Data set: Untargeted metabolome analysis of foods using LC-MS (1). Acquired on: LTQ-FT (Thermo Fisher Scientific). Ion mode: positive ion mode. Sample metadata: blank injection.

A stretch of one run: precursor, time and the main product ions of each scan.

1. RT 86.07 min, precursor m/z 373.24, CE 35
mz,intensity
355.28,100
356.04,31
205.25,29
173.17,24
131.07,23
113.01,19
251.02,15
215.10,14
281.31,7
151.13,7
301.21,7

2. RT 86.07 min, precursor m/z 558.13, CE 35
mz,intensity
405.46,100
469.50,79
268.79,58
225.02,36
497.93,17
427.23,14

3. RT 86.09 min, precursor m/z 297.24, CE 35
mz,intensity
279.23,100
197.22,15
255.11,8
189.17,6
221.10,5
239.33,5
261.32,5
235.13,5
205.16,4
210.96,4
241.22,3
238.63,2
193.18,2
265.62,2
215.12,2
126.95,1
107.14,1
207.22,1
112.83,1

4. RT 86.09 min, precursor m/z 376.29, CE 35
mz,intensity
341.27,100
359.05,52
177.12,12
210.07,11
163.98,9
325.36,7
326.98,7
291.43,5
313.99,5
156.88,4
324.43,3
327.58,3
239.20,3
330.33,3
252.70,2

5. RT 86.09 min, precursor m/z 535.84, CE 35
mz,intensity
475.43,100
499.43,69
471.16,68
477.53,38
331.08,25

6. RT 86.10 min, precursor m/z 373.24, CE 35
mz,intensity
355.36,100
263.68,20
228.94,17
338.42,16
309.89,16
273.34,13
345.80,9
255.14,8
153.14,8

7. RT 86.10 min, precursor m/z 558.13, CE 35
mz,intensity
357.04,100
540.41,76
539.15,39
523.20,34
168.92,27
222.31,24
192.39,20
513.26,17
526.11,16
235.58,11
445.85,9

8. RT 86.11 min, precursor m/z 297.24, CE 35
mz,intensity
279.20,100
239.17,29
207.27,9
211.27,7
197.13,5
225.17,5
227.36,5
157.29,4
179.04,3
111.18,2
199.08,2
138.91,2
221.29,2
251.27,2
203.02,2
223.12,1
182.97,1
94.91,1
237.44,1
209.06,1

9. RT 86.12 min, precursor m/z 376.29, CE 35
mz,intensity
359.14,100
358.51,85
341.16,64
323.47,50
331.29,23
165.41,20
199.57,17
313.03,16
156.84,14
163.19,13
283.01,13
152.96,10

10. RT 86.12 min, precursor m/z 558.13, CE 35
mz,intensity
505.00,100
483.53,53
539.86,46
359.38,42
354.21,20
521.37,14
531.79,13
379.47,11
477.57,10
540.97,10
523.04,10

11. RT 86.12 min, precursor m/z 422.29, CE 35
mz,intensity
404.34,100
405.13,100
373.11,96
232.44,72
265.47,59
376.98,57
337.25,48
353.22,45
243.11,43
178.91,35
240.75,34
255.53,30
342.20,29
419.60,28
253.30,28
344.33,27
224.70,27
141.09,25
247.36,24
263.38,23
254.29,22
273.23,20

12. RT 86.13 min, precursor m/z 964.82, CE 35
mz,intensity
430.96,100

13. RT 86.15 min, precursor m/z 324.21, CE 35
mz,intensity
268.22,100
212.00,3
154.06,2
178.05,1
257.06,1

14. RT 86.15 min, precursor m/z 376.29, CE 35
mz,intensity
341.45,100
358.94,47
134.98,19
325.18,13
313.15,13
345.18,13
322.95,12
372.36,10
195.10,7
158.10,6
283.87,5
311.63,4

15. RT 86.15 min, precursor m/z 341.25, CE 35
mz,intensity
325.28,100
307.25,15
294.13,12
151.14,9
170.06,9
315.10,9
301.14,7
248.94,7
183.84,7
191.27,5
249.56,5
109.04,4
305.27,4
167.26,4
174.88,4
136.14,3
157.00,3
314.22,3
283.12,2

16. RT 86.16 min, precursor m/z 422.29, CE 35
mz,intensity
404.85,100
275.30,75
391.05,69
265.32,37
387.15,35
403.82,29
355.29,27
261.07,27
239.13,17
257.14,16
299.12,13
293.23,12
394.27,12
263.23,10
268.85,9
192.53,8
376.17,7

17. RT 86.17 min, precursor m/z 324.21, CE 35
mz,intensity
268.19,100
212.12,7
306.04,3
307.13,1

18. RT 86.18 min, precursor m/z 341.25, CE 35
mz,intensity
325.24,100
307.38,11
197.01,4
121.90,3
256.19,3
289.27,3
175.21,3
244.77,3
180.32,3
189.08,2
248.23,2
135.25,2
273.47,2
325.84,2
221.31,2
240.08,2
331.12,2
206.43,1

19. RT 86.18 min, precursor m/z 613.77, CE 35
mz,intensity
596.27,100
595.55,21
412.03,17

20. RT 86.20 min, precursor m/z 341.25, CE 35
mz,intensity
323.37,100
247.28,20
135.00,14
245.31,7
163.24,4
255.32,3
143.20,3
311.18,3
109.00,3
241.18,2
267.32,2
169.35,2
122.84,2
263.31,2
132.93,2
151.09,2
300.17,2
305.47,2
183.09,2
107.04,1
325.12,1
171.27,1

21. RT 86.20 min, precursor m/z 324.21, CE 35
mz,intensity
268.22,100
308.33,2
212.09,2
262.25,1
306.38,1
282.39,1

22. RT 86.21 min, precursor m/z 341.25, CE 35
mz,intensity
325.29,100
307.32,10
301.92,8
247.32,5
294.28,5
189.00,3
172.87,3
255.15,3
184.84,3
206.27,2
221.10,2
251.40,2
122.97,2
165.11,2
209.43,2
167.01,1
325.93,1

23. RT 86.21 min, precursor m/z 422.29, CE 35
mz,intensity
387.05,100
339.15,99
371.00,78
404.59,66
337.51,66
265.22,54
363.54,47
355.04,43
329.00,24
247.08,21
236.05,21
155.35,19
199.15,18
255.93,15
283.36,15

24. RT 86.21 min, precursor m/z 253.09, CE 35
mz,intensity
235.12,100
238.14,69
186.55,66
217.12,63
253.09,55
211.08,39
195.20,33
155.48,32
100.98,27
210.20,27
169.33,22
165.28,22
141.04,21
193.04,21
205.00,20
127.10,19
120.99,14
122.89,13
134.13,13
191.16,11
207.00,9
240.61,6

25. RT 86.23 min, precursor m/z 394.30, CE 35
mz,intensity
377.38,100
312.94,44
358.10,30
341.70,26

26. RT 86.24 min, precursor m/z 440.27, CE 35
mz,intensity
422.29,100
147.21,71
313.10,64
404.85,64
180.91,63
388.96,50
312.26,49
235.28,42
143.18,40
387.06,39
421.17,29
353.31,29
204.19,25

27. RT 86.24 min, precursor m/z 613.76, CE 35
mz,intensity
596.30,100
493.10,16

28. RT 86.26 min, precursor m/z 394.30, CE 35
mz,intensity
209.14,100
341.45,78
354.28,58
300.05,41
376.33,35

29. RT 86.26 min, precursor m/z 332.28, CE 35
mz,intensity
315.16,100
133.15,72
301.12,59
152.66,56
163.01,23
157.12,22
175.21,22
296.23,20
184.66,20
165.22,19
178.68,12
146.11,12

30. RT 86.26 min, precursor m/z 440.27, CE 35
mz,intensity
422.93,100
409.23,71
422.06,59
196.90,52
403.07,50
267.30,47
293.12,38
180.30,32
246.91,32
217.47,23
423.54,20

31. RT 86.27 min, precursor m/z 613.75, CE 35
mz,intensity
596.08,100
595.36,92
397.21,52

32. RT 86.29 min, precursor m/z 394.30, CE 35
mz,intensity
261.19,100
142.00,47
185.12,40
340.82,34
321.49,34
309.25,30
341.85,28
377.38,27
164.86,22
243.24,21
200.39,10

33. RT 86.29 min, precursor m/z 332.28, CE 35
mz,intensity
314.69,100
110.81,60
301.14,53
283.17,23
183.11,22
287.11,21
288.18,20
149.03,17
203.29,17
255.26,13
279.30,11
235.51,10
231.28,9
121.04,9
153.17,9

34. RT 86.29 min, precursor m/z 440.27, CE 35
mz,intensity
422.22,100
326.60,62
297.35,41
175.21,36
295.39,36
324.06,33
255.22,33
271.16,29
399.04,22
382.42,21
325.17,13

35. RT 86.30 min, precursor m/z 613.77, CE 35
mz,intensity
544.08,100
183.45,56
473.25,50
596.33,39
537.10,33

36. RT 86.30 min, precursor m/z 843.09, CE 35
mz,intensity
824.70,100
814.08,92
312.63,35

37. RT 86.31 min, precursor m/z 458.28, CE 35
mz,intensity
441.42,100
149.40,79
440.67,62
405.07,60
440.06,58
223.19,50
237.15,34
409.06,25
451.38,25
337.37,24
253.72,23
389.18,17

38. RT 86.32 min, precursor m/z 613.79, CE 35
mz,intensity
595.30,100
596.14,69
579.32,9

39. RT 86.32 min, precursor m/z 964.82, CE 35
mz,intensity
750.66,100
941.14,58
456.48,32

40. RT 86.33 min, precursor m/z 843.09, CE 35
mz,intensity
703.23,100
790.69,88
677.54,57

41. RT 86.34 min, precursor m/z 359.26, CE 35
mz,intensity
341.39,100
251.28,26
265.21,12
187.05,8
232.89,7
270.48,5
156.35,4
137.90,4
201.17,4
315.52,4
135.10,4
123.05,4
323.22,2

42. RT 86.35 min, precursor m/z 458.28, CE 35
mz,intensity
405.17,100
149.10,43
207.28,39
276.37,27
363.04,24
439.94,23
141.01,15
123.30,14
396.40,11
313.36,10

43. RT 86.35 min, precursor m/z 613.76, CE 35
mz,intensity
595.19,100
596.78,55
577.40,46
560.21,37
294.26,28
549.38,25
279.27,23

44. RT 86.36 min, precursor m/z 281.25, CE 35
mz,intensity
263.31,100
245.12,96
205.18,33
221.20,21
264.25,19
159.13,18
240.25,14
277.85,14
239.27,11
169.01,11
183.27,11
223.42,11
170.27,10
175.25,9
207.69,9
126.93,8
155.18,8
161.00,7
226.98,6
203.24,6
149.07,6
250.16,6

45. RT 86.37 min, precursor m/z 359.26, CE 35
mz,intensity
341.25,100
251.22,27
265.23,8
271.27,6
247.08,5
283.23,4
323.52,4
187.07,4
233.48,3
328.37,3
267.21,2
245.25,2
189.18,2
269.19,2
237.31,1
310.20,1
314.45,1
301.00,1

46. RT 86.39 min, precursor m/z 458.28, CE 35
mz,intensity
364.05,100
373.45,87
361.54,68
391.11,62
403.09,47
308.76,43
440.28,42
411.89,37
288.77,34
429.10,34
171.23,21

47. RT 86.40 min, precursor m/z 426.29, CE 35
mz,intensity
272.12,100
408.51,89
385.27,56
409.28,55
248.89,48
299.24,28
286.04,28
392.11,23
332.42,21
257.12,16

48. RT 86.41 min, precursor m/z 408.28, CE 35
mz,intensity
390.47,100
360.03,41
358.53,39
137.81,36
385.99,33
355.15,25
337.30,21
191.06,20
314.21,20
231.16,16
279.50,13
271.39,13
284.89,12
317.19,10
391.30,9
187.05,6
243.32,6

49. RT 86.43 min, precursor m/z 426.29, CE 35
mz,intensity
395.30,100
409.40,74
263.39,54
408.38,46
388.06,31

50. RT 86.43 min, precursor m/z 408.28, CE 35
mz,intensity
390.92,100
116.98,58
265.29,36
156.90,32
188.96,23
253.92,20
343.31,14
332.53,14
393.73,12
330.76,10
209.17,8

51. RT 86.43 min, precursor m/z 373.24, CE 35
mz,intensity
280.87,100
355.25,100
173.21,38
295.78,34
158.93,20
146.97,14
354.52,13

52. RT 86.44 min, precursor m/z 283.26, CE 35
mz,intensity
265.34,100
247.26,26
199.51,14
135.13,12
261.99,11
99.23,7
165.20,6
237.40,6
176.98,6
201.44,5
157.09,5
108.89,5
225.00,5
111.07,5
122.88,4
223.28,4
125.25,4
91.04,3
128.60,3
228.85,2
107.07,2
236.79,2

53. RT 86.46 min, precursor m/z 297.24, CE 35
mz,intensity
279.32,100
239.29,18
139.13,12
196.95,10
219.33,6
203.37,6
153.18,4
181.11,4
211.37,4
109.09,4
171.24,3
278.66,3
183.19,3
277.45,3
163.24,2
173.11,2
175.22,2
243.32,2
199.07,1

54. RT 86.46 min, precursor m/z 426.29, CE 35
mz,intensity
406.41,100
408.34,87
245.15,75
106.12,69
380.28,52
152.97,48
238.26,41
189.11,37
223.36,32
176.91,23
267.92,22
252.23,21
395.31,14

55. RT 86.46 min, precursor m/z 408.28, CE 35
mz,intensity
391.03,100
341.47,96
323.45,85
367.16,72
224.86,55
404.97,54
372.51,45
219.09,33
363.06,31
243.14,27
313.15,15
321.96,14

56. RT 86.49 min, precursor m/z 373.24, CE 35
mz,intensity
355.38,100
354.48,61
279.32,23
135.03,23
281.19,21
356.39,19
258.49,18
324.41,13
211.17,8
301.82,7
159.01,6

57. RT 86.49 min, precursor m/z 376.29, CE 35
mz,intensity
352.74,100
224.95,63
341.54,57
176.80,50
358.77,17
173.32,17

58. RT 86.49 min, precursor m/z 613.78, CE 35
mz,intensity
603.01,100
572.19,81
361.19,20

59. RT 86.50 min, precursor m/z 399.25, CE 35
mz,intensity
363.58,100
227.03,85
337.32,82

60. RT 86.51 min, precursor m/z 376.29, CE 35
mz,intensity
341.15,100
292.86,15
248.52,12
327.06,12
358.81,10
